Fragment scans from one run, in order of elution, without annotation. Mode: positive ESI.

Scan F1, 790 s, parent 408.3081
81.0180 47
94.0259 9
165.1122 5
178.1195 7
192.1339 6
206.1508 6
220.1660 5
221.1750 100
222.1831 8
249.1675 4
250.1775 81
266.1725 45
362.3022 19
406.2920 16

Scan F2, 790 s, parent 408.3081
67.0010 9
69.0688 10
81.0180 100
94.0259 58
95.0339 10
119.0865 13
130.1563 8
133.0989 10
184.8894 5
248.1612 5

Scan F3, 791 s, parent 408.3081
81.0178 41
94.0264 5
164.1046 4
178.1195 5
206.1508 6
220.1669 10
221.1750 100
222.1831 8
250.1779 69
266.1721 26
362.3026 15
406.2927 13
408.3083 6

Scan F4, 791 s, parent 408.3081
81.0181 100
94.0260 22
95.0342 5
108.0406 5
136.0727 7
150.0884 5
164.1036 11
178.1204 16
192.1353 11
206.1516 12
221.1748 7
248.1624 8
250.1773 40
266.1722 10

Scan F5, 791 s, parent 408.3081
41.0378 11
67.0025 25
81.0177 100
94.0261 52
95.0341 8
108.0402 7
122.0587 5
137.0818 8
147.1158 12
159.1148 6
164.1050 8
178.1199 9
184.8888 6

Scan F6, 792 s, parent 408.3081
81.0177 43
94.0263 12
122.0570 5
136.0729 7
164.1054 9
178.1201 6
192.1352 4
206.1518 12
220.1660 11
221.1751 100
222.1816 11
250.1784 83
266.1738 33
362.3025 21
406.2939 18
408.3115 6

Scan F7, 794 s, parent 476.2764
81.0169 38
109.0475 13
274.2732 4
325.2139 50
476.2751 100

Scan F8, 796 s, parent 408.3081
45.0323 77
81.0181 100
106.0648 21
120.0445 36
131.0683 8
226.1557 48

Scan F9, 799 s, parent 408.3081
81.0176 100
94.0259 24
108.0411 4
122.0577 16
130.0652 11
136.0729 7
137.0817 5
164.1048 10
178.1205 13
192.1342 4
206.1507 5
220.1680 7
221.1745 5
248.1622 5
250.1777 46
266.1722 4
380.3322 11

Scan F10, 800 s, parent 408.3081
81.0171 44
94.0259 6
137.0801 5
151.0969 4
164.1033 4
192.1363 7
206.1503 5
220.1656 9
221.1742 100
250.1778 81
266.1718 27
362.3012 11

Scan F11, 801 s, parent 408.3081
69.0689 5
81.0180 100
94.0256 33
95.0332 6
108.0417 11
122.0577 10
136.0721 9
137.0792 8
150.0887 22
151.0958 5
162.0908 5
164.1050 17
165.1125 11
178.1190 18
192.1358 12
206.1497 9
221.1745 5
250.1770 49

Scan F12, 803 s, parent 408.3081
67.0021 10
81.0179 100
94.0259 37
108.0409 8
123.0648 6
150.0888 16
164.1037 6
189.0942 9
191.1041 8
192.1345 11
221.1738 23
250.1780 23
321.2076 11
344.2140 7
344.2331 6
380.3280 4

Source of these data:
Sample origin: Aspergillus section Flavi
Instrument: Agilent Quadrupole Time-of-Flight LC/MS
Time: 7 days
Extract: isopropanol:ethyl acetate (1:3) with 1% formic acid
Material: agar culture plugs
Medium: Czapek yeast agar (CYA)
Data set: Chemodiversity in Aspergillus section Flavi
